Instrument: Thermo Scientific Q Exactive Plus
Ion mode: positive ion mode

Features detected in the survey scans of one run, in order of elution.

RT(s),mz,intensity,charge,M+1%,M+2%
1085,180.9892,5.6e5,-,-,-
1085,181.0139,5.4e5,-,-,-
1085,140.9612,4.9e5,-,-,-
1086,98.0132,4.3e6,-,-,-
1086,100.5096,4.2e6,-,-,-
1086,89.5064,4.0e6,-,-,-
1086,108.5171,2.9e6,-,-,-
1086,92.0365,2.7e6,1,6,20
1086,110.5213,2.4e6,-,-,-
1086,111.5214,2.0e6,-,-,-
1086,99.0133,2.0e6,-,-,-
1086,97.5140,2.0e6,-,-,-
1086,109.0220,1.7e6,1,15,13
1086,165.9905,1.7e6,-,-,-
1086,120.0251,1.6e6,-,-,-
1086,112.9663,1.6e6,-,-,-
1086,109.5149,1.1e6,-,-,-
1086,117.9590,1.1e6,-,-,-
1086,90.5255,1.0e6,-,-,-
1086,98.9609,1.0e6,-,-,-
1086,91.5042,7.8e5,-,-,-
1086,99.0118,7.4e5,-,-,-
1086,121.0228,7.4e5,-,-,-
1086,100.0135,7.0e5,-,-,-
1086,101.5084,6.3e5,-,-,-
1086,137.9870,6.0e5,-,-,-
1086,167.9859,5.9e5,-,-,-
1086,89.0080,5.9e5,-,-,-
1086,111.5187,5.5e5,-,-,-
1087,172.9558,1.5e6,-,-,-
1087,174.9562,5.3e5,-,-,-
1087,174.9528,4.5e5,-,-,-
1087,131.9292,4.5e5,-,-,-
1087,158.9856,7.2e5,-,-,-
1087,111.9679,7.1e5,-,-,-
1088,131.9737,6.3e5,-,-,-
1088,152.9944,5.5e5,-,-,-
1088,130.5212,5.4e5,-,-,-
1089,89.5063,2.9e6,-,-,-
1089,84.0806,2.1e6,-,-,-
